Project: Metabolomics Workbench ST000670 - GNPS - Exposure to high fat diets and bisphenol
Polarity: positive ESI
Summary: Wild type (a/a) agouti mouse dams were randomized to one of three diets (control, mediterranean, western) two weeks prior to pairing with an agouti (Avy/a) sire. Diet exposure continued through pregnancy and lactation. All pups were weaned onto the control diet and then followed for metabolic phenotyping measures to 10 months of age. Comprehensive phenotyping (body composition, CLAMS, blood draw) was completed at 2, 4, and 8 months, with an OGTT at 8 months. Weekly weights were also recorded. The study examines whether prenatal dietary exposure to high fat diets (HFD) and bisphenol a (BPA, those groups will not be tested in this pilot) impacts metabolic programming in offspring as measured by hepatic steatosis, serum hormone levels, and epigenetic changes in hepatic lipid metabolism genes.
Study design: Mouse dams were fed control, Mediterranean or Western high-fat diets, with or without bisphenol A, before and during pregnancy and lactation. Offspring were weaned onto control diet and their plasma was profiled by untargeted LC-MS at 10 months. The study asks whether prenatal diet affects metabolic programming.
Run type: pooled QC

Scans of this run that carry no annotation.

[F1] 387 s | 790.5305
{"masses": [184.073, 185.075, 186.078, 550.330, 649.518, 786.590],
 "heights": [100, 6, 3, 3, 76, 27]}

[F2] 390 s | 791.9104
{"masses": [184.073, 185.076, 650.521, 651.531, 746.565, 758.566, 759.569, 782.568, 783.570, 784.582, 785.589],
 "heights": [100, 8, 11, 6, 37, 24, 3, 19, 3, 20, 3]}

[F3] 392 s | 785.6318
{"masses": [86.098, 125.000, 184.073, 184.851, 184.961, 185.076, 783.073],
 "heights": [2, 6, 100, 2, 6, 32, 16]}

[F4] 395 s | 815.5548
{"masses": [184.073, 478.327, 552.346, 651.535, 756.506, 784.585, 792.588, 808.578],
 "heights": [30, 4, 3, 3, 3, 3, 100, 3]}

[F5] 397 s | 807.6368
{"masses": [184.073, 185.076, 624.502, 748.495, 788.595, 789.627, 805.050, 807.629],
 "heights": [34, 1, 1, 1, 3, 1, 1, 100]}

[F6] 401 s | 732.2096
{"masses": [125.000, 184.073, 185.076],
 "heights": [2, 100, 10]}

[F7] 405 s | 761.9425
{"masses": [86.098, 125.000, 184.073, 184.851, 184.864, 184.960, 185.076, 186.078, 496.339, 497.343, 578.521, 759.150],
 "heights": [4, 10, 100, 3, 4, 7, 36, 3, 2, 3, 2, 15]}

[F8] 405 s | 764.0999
{"masses": [125.000, 184.073, 185.076, 186.077, 187.080, 579.533, 761.583, 762.587],
 "heights": [5, 100, 35, 23, 4, 6, 17, 3]}

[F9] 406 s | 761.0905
{"masses": [86.098, 125.000, 184.073, 184.851, 184.863, 184.959, 185.074, 496.338, 758.149, 759.149],
 "heights": [6, 15, 100, 3, 5, 9, 20, 5, 8, 9]}

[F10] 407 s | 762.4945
{"masses": [125.000, 184.073, 185.076, 186.077, 760.147],
 "heights": [4, 100, 42, 20, 9]}

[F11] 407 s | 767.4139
{"masses": [125.000, 184.073, 185.076, 186.077, 625.519, 626.519, 761.579, 762.587],
 "heights": [4, 97, 34, 14, 3, 17, 2, 100]}

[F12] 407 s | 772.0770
{"masses": [184.073, 185.076, 504.343, 577.523, 599.499, 600.503, 626.521, 723.492, 724.497, 760.580, 761.585, 762.591, 767.569, 770.111],
 "heights": [100, 4, 3, 2, 6, 4, 10, 9, 5, 47, 48, 13, 24, 3]}

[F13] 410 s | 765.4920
{"masses": [184.073, 185.076, 186.077, 187.079, 188.082, 337.273, 364.260, 460.278, 559.504, 579.527, 580.537, 624.510, 624.535, 700.527],
 "heights": [47, 23, 30, 11, 3, 49, 22, 3, 12, 9, 73, 5, 3, 100]}

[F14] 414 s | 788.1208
{"masses": [125.000, 184.073, 185.076, 186.077, 786.079, 786.597],
 "heights": [4, 100, 24, 5, 3, 2]}

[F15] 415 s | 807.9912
{"masses": [124.999, 184.073, 185.076, 186.077, 603.535, 625.515, 749.505, 786.598, 787.602, 788.605],
 "heights": [2, 100, 13, 3, 2, 9, 11, 67, 89, 55]}

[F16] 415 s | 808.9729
{"masses": [124.999, 146.981, 184.072, 185.076, 603.533, 625.514, 626.516, 749.506, 750.510, 786.597, 787.600, 788.604, 789.607, 790.611],
 "heights": [2, 3, 100, 5, 7, 23, 7, 26, 8, 32, 36, 26, 11, 2]}

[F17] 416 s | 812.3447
{"masses": [125.000, 184.073, 185.076, 186.077, 810.001],
 "heights": [4, 100, 35, 13, 9]}

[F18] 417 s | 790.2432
{"masses": [124.999, 184.073, 185.076, 186.077, 187.080, 784.580, 785.583, 786.597, 788.077],
 "heights": [3, 100, 41, 35, 6, 7, 12, 7, 3]}

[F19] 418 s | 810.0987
{"masses": [86.098, 125.000, 184.073, 184.851, 184.865, 184.960, 185.066, 185.167, 524.370, 526.328, 808.004],
 "heights": [3, 7, 100, 3, 3, 6, 4, 3, 5, 2, 18]}

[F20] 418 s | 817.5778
{"masses": [125.000, 184.073, 502.329, 506.357, 524.370, 526.328, 603.533, 627.532, 810.599],
 "heights": [4, 70, 6, 12, 3, 8, 2, 3, 100]}

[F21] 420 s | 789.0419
{"masses": [124.999, 184.073, 185.076, 186.077, 784.577, 786.078],
 "heights": [3, 100, 29, 13, 3, 3]}

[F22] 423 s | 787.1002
{"masses": [86.097, 125.000, 184.072, 184.960, 185.075, 784.075, 785.077],
 "heights": [3, 7, 100, 4, 15, 4, 6]}

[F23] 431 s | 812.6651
{"masses": [86.097, 125.000, 184.073, 184.850, 184.864, 184.960, 185.071, 185.167, 524.370, 810.011],
 "heights": [2, 6, 100, 2, 2, 6, 5, 2, 5, 18]}

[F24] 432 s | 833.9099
{"masses": [184.073, 650.519, 651.531, 774.509, 775.522, 800.614, 812.610, 813.619],
 "heights": [43, 3, 9, 4, 12, 100, 9, 9]}

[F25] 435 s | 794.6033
{"masses": [184.073, 385.272, 392.291, 635.537, 653.547, 776.553, 792.043, 794.597],
 "heights": [13, 3, 1, 1, 28, 6, 1, 100]}

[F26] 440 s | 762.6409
{"masses": [86.097, 125.000, 184.073, 184.850, 184.960, 185.067, 185.166, 510.353, 579.530, 760.157],
 "heights": [2, 6, 100, 2, 6, 3, 2, 3, 6, 14]}

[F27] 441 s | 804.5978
{"masses": [124.999, 184.073, 185.076, 504.345, 506.354, 524.368, 579.529, 580.534, 605.549, 621.482, 663.567, 745.472, 746.607, 788.613, 804.596],
 "heights": [3, 78, 2, 2, 2, 4, 3, 7, 2, 2, 33, 3, 2, 82, 100]}

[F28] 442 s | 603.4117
{"masses": [143.015, 161.033, 329.214, 347.226, 515.409, 532.438],
 "heights": [12, 2, 42, 3, 100, 21]}

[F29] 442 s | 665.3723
{"masses": [159.080, 215.141, 245.229, 263.236, 335.261, 337.274, 339.286, 493.185, 511.204, 515.416, 532.435, 567.261, 599.502, 605.311, 617.513, 623.325, 634.537, 665.368],
 "heights": [4, 6, 3, 4, 5, 100, 5, 3, 3, 4, 3, 22, 83, 10, 61, 41, 65, 14]}

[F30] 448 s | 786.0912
{"masses": [184.073, 185.076, 615.562, 738.619, 756.576, 784.077],
 "heights": [100, 2, 3, 3, 4, 3]}

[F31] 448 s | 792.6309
{"masses": [184.073, 185.076, 186.077, 187.080, 651.565, 785.649, 786.597, 788.609, 792.626],
 "heights": [22, 4, 4, 1, 2, 3, 38, 1, 100]}

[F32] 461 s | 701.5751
{"masses": [59.062, 383.139, 383.331, 439.202, 495.264, 551.326, 579.533, 607.390, 614.483, 663.450, 694.496, 694.537, 694.578, 701.579],
 "heights": [6, 4, 4, 18, 42, 35, 100, 31, 2, 34, 2, 10, 3, 24]}

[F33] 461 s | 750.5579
{"masses": [88.113, 580.534, 607.389, 663.457, 708.511, 721.506, 748.143, 750.558],
 "heights": [11, 1, 1, 1, 1, 24, 1, 100]}

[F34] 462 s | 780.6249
{"masses": [184.074, 294.315, 307.300, 389.305, 392.293, 512.315, 597.484, 639.571, 721.478, 750.558, 776.617],
 "heights": [20, 3, 3, 88, 37, 6, 6, 100, 10, 31, 51]}

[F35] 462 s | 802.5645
{"masses": [184.073, 622.611, 640.622, 641.582, 759.530, 780.584, 782.570, 800.063],
 "heights": [100, 22, 63, 7, 5, 8, 99, 5]}

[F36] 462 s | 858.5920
{"masses": [184.073, 622.609, 640.622, 675.533, 759.525, 782.567, 799.524, 802.630, 858.594],
 "heights": [21, 9, 10, 2, 3, 4, 4, 100, 31]}

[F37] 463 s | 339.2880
{"masses": [83.086, 101.066, 102.129, 109.102, 153.122, 339.287],
 "heights": [7, 8, 9, 5, 23, 100]}

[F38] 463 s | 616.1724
{"masses": [143.015, 151.094, 161.027, 264.264, 329.214, 333.317, 347.222, 413.286, 515.413, 532.384, 532.433, 532.524, 557.157, 614.229, 614.239, 616.177],
 "heights": [4, 5, 3, 1, 18, 3, 2, 2, 51, 4, 11, 19, 13, 1, 3, 100]}

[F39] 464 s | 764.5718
{"masses": [102.128, 184.073, 185.077, 579.537, 758.571, 760.582],
 "heights": [4, 26, 2, 3, 9, 100]}

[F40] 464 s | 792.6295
{"masses": [184.073, 250.252, 369.357, 572.584, 590.587, 627.551, 627.583, 629.570, 711.535, 734.566, 752.638, 760.603, 764.604, 768.589, 770.598, 770.639, 782.549, 792.630],
 "heights": [12, 10, 3, 5, 19, 4, 3, 3, 6, 4, 32, 3, 16, 12, 31, 8, 3, 100]}

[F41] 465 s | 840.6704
{"masses": [184.073, 665.580, 782.570, 792.633, 806.572, 837.955],
 "heights": [100, 5, 10, 6, 75, 5]}

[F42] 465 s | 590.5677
{"masses": [89.062, 107.069, 133.086, 149.023, 151.099, 167.032, 177.109, 195.122, 200.238, 209.076, 279.158, 377.322, 391.286, 391.349, 391.375, 436.268, 436.342, 590.568],
 "heights": [1, 1, 11, 16, 2, 3, 3, 38, 2, 1, 7, 2, 22, 4, 2, 2, 17, 100]}

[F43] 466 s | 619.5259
{"masses": [135.112, 149.130, 195.122, 337.275, 339.285, 339.302, 377.331, 391.281, 391.344, 527.478, 545.498, 590.420, 590.440, 590.517, 590.570, 601.515, 601.578, 619.527],
 "heights": [3, 3, 20, 8, 7, 4, 6, 10, 5, 9, 2, 3, 2, 12, 97, 47, 12, 100]}

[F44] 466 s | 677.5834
{"masses": [59.062, 439.204, 440.206, 495.263, 495.291, 496.270, 551.329, 552.329, 579.537, 608.392, 616.149, 616.179, 617.177, 618.177, 619.520, 647.534, 664.454, 664.586],
 "heights": [10, 8, 9, 14, 4, 37, 9, 38, 10, 47, 2, 4, 70, 3, 4, 3, 100, 27]}

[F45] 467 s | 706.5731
{"masses": [496.275, 552.330, 563.754, 565.554, 579.534, 608.403, 616.174, 617.175, 664.454, 664.583, 677.578, 704.339, 706.569],
 "heights": [4, 2, 4, 100, 3, 3, 3, 38, 10, 5, 9, 2, 79]}

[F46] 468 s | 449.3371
{"masses": [59.062, 195.024, 261.110, 449.339],
 "heights": [100, 7, 11, 39]}

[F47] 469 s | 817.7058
{"masses": [184.072, 185.076, 186.077, 626.582, 668.600, 750.573, 759.570, 809.582, 809.647],
 "heights": [21, 6, 5, 21, 3, 37, 9, 12, 100]}

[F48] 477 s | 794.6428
{"masses": [184.073, 790.630, 794.642],
 "heights": [33, 100, 41]}

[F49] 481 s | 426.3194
{"masses": [88.114, 101.060, 124.999, 162.945, 175.134, 180.954, 184.068, 216.987, 217.149, 264.270, 372.880, 381.246, 409.273, 409.372, 409.417],
 "heights": [3, 36, 4, 3, 2, 6, 10, 3, 16, 22, 6, 4, 100, 7, 7]}

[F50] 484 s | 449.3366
{"masses": [59.062, 149.024, 279.142, 279.157, 383.320, 383.339, 391.283, 413.266, 429.372, 436.343, 449.338],
 "heights": [100, 36, 3, 9, 2, 5, 39, 18, 31, 56, 50]}

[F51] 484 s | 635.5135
{"masses": [59.062, 203.183, 215.184, 369.350, 391.287, 413.280, 429.372, 436.344, 449.302, 449.334, 449.361, 575.701, 577.363, 577.407, 577.444, 577.518, 577.564, 635.511],
 "heights": [44, 4, 5, 87, 9, 4, 14, 15, 6, 8, 4, 9, 13, 7, 7, 96, 30, 100]}

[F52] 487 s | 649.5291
{"masses": [59.062, 236.237, 262.252, 264.267, 280.262, 282.278, 369.351, 550.626, 572.582, 584.578, 591.472, 602.584, 620.484, 620.512, 620.555, 620.596, 620.644, 649.527],
 "heights": [17, 6, 25, 31, 3, 4, 6, 24, 2, 11, 2, 100, 2, 3, 5, 19, 3, 81]}

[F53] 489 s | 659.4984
{"masses": [250.252, 262.252, 264.268, 280.262, 282.280, 598.580, 610.593, 628.600, 646.532, 646.555, 646.612, 659.498],
 "heights": [4, 29, 24, 4, 2, 3, 12, 100, 4, 3, 20, 26]}

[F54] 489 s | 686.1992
{"masses": [239.095, 299.060, 355.070, 357.066, 359.024, 361.024, 369.346, 429.089, 430.095, 431.088, 610.586, 628.600, 646.530, 646.618, 659.500, 679.591, 679.653, 686.201],
 "heights": [4, 3, 6, 5, 4, 4, 3, 6, 4, 17, 4, 20, 4, 5, 16, 24, 9, 100]}

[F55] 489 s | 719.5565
{"masses": [184.075, 351.216, 359.027, 360.025, 361.024, 369.350, 429.089, 431.085, 628.612, 646.599, 659.479, 659.504, 679.573, 679.604, 679.657, 686.201, 686.432, 719.561],
 "heights": [3, 6, 5, 4, 7, 26, 4, 8, 7, 3, 4, 3, 3, 7, 5, 60, 3, 100]}

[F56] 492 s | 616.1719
{"masses": [221.111, 419.347, 475.415, 498.155, 531.481, 548.503, 557.165, 576.411, 576.535, 589.330, 589.459, 589.529, 616.177],
 "heights": [1, 12, 7, 3, 7, 6, 10, 4, 53, 1, 27, 49, 100]}

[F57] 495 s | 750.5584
{"masses": [88.113, 161.135, 339.289, 351.216, 369.351, 370.351, 383.370, 415.318, 577.517, 664.619, 669.539, 669.639, 679.572, 697.572, 714.555, 714.599, 733.585, 750.554],
 "heights": [10, 2, 9, 5, 18, 2, 8, 3, 5, 2, 22, 2, 2, 6, 3, 24, 2, 100]}

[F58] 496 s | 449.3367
{"masses": [59.062, 449.332],
 "heights": [100, 21]}

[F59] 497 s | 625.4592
{"masses": [59.062, 257.119, 309.327, 310.313, 324.323, 327.337, 369.351, 371.376, 569.434, 575.587, 580.557, 593.393, 593.451, 593.526, 593.596, 625.457],
 "heights": [2, 12, 16, 43, 2, 12, 5, 4, 31, 5, 2, 16, 6, 6, 80, 100]}

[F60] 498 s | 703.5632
{"masses": [184.073, 287.273, 317.212, 335.220, 369.350, 370.346, 640.612, 656.172, 657.170, 662.603, 685.554, 698.389, 698.441, 698.549, 698.609, 698.647, 698.676, 703.567],
 "heights": [12, 4, 8, 18, 54, 4, 4, 5, 5, 20, 3, 2, 4, 3, 13, 2, 16, 100]}

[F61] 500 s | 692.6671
{"masses": [59.062, 250.253, 262.251, 264.269, 268.263, 369.347, 598.585, 616.601, 630.577, 632.179, 634.457, 634.506, 634.610, 636.427, 657.569, 675.577, 675.613, 692.662],
 "heights": [13, 21, 4, 7, 4, 4, 9, 90, 3, 3, 8, 19, 22, 3, 4, 6, 4, 100]}

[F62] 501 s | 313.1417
{"masses": [59.068, 91.056, 133.098, 142.132, 149.024, 191.086, 205.086, 216.147, 268.155, 296.190, 313.138],
 "heights": [3, 60, 3, 2, 100, 5, 22, 5, 4, 4, 8]}

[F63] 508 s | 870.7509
{"masses": [184.073, 252.271, 264.269, 282.278, 602.624, 614.623, 632.634, 650.638, 671.628, 782.566, 783.577, 794.685, 812.617, 812.694, 870.744],
 "heights": [18, 2, 25, 3, 3, 11, 42, 6, 27, 3, 9, 86, 100, 34, 36]}

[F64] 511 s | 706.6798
{"masses": [59.062, 264.266, 369.350, 370.352, 495.264, 551.327, 604.606, 607.386, 630.619, 648.621, 662.642, 663.451, 670.609, 680.480, 680.585, 680.663, 689.586, 706.680],
 "heights": [14, 1, 1, 1, 1, 1, 1, 1, 3, 1, 1, 3, 3, 1, 1, 16, 1, 100]}

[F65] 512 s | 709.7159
{"masses": [88.112, 147.117, 161.132, 233.225, 243.209, 257.225, 259.237, 287.274, 295.228, 369.351, 604.600, 622.617, 631.562, 645.540, 663.569, 666.603, 698.605, 709.714],
 "heights": [24, 3, 4, 2, 3, 3, 2, 3, 5, 100, 7, 4, 5, 3, 11, 3, 44, 36]}

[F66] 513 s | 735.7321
{"masses": [88.113, 359.218, 630.616, 727.560, 735.731],
 "heights": [5, 13, 3, 100, 13]}

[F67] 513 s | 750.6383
{"masses": [88.113, 135.117, 161.131, 184.071, 273.253, 301.213, 319.225, 359.218, 369.350, 630.609, 687.565, 727.559, 735.577, 735.635, 735.730, 748.229, 750.635],
 "heights": [1, 1, 1, 1, 1, 1, 1, 1, 19, 2, 1, 24, 3, 1, 7, 1, 100]}

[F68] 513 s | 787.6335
{"masses": [184.072, 185.076, 369.352, 646.616, 727.558, 735.733, 750.557, 750.633],
 "heights": [42, 5, 17, 13, 10, 4, 8, 100]}

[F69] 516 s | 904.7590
{"masses": [184.073, 277.216, 489.361, 575.504, 587.463, 589.481, 613.481, 615.504, 745.597, 769.632, 786.598, 827.662, 828.688, 844.676, 851.711, 869.721, 887.678, 904.755],
 "heights": [7, 2, 2, 11, 3, 7, 11, 2, 5, 2, 3, 4, 4, 58, 5, 16, 1, 100]}

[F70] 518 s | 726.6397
{"masses": [335.218, 369.349, 701.319, 703.561, 726.634],
 "heights": [9, 5, 2, 100, 28]}

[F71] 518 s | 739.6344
{"masses": [59.062, 335.217, 359.219, 369.350, 370.353, 703.558, 704.551, 726.545, 726.634, 726.708, 727.563, 737.272, 739.629],
 "heights": [14, 4, 4, 10, 8, 44, 1, 6, 32, 1, 21, 1, 100]}

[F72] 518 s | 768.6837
{"masses": [88.112, 184.072, 239.093, 299.061, 310.307, 355.066, 359.027, 361.275, 415.034, 429.083, 503.105, 627.531, 726.633, 739.540, 739.630, 758.214, 758.558, 768.683],
 "heights": [6, 19, 4, 21, 2, 5, 10, 3, 7, 8, 12, 4, 3, 3, 7, 100, 88, 24]}

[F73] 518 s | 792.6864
{"masses": [88.112, 184.072, 299.059, 310.308, 359.028, 369.348, 429.090, 519.406, 577.514, 579.534, 627.533, 739.637, 758.218, 758.567, 768.555, 768.599, 768.670, 768.697],
 "heights": [53, 18, 8, 12, 8, 12, 8, 8, 12, 12, 13, 10, 100, 92, 46, 28, 34, 23]}

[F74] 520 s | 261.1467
{"masses": [71.950, 98.976, 99.978, 116.985, 117.990, 140.002, 141.002, 158.012, 159.014, 176.023, 178.044, 195.016, 195.055, 196.018, 200.063, 201.062, 237.063, 240.134],
 "heights": [25, 93, 23, 51, 45, 23, 43, 41, 43, 23, 70, 31, 32, 27, 21, 26, 25, 100]}
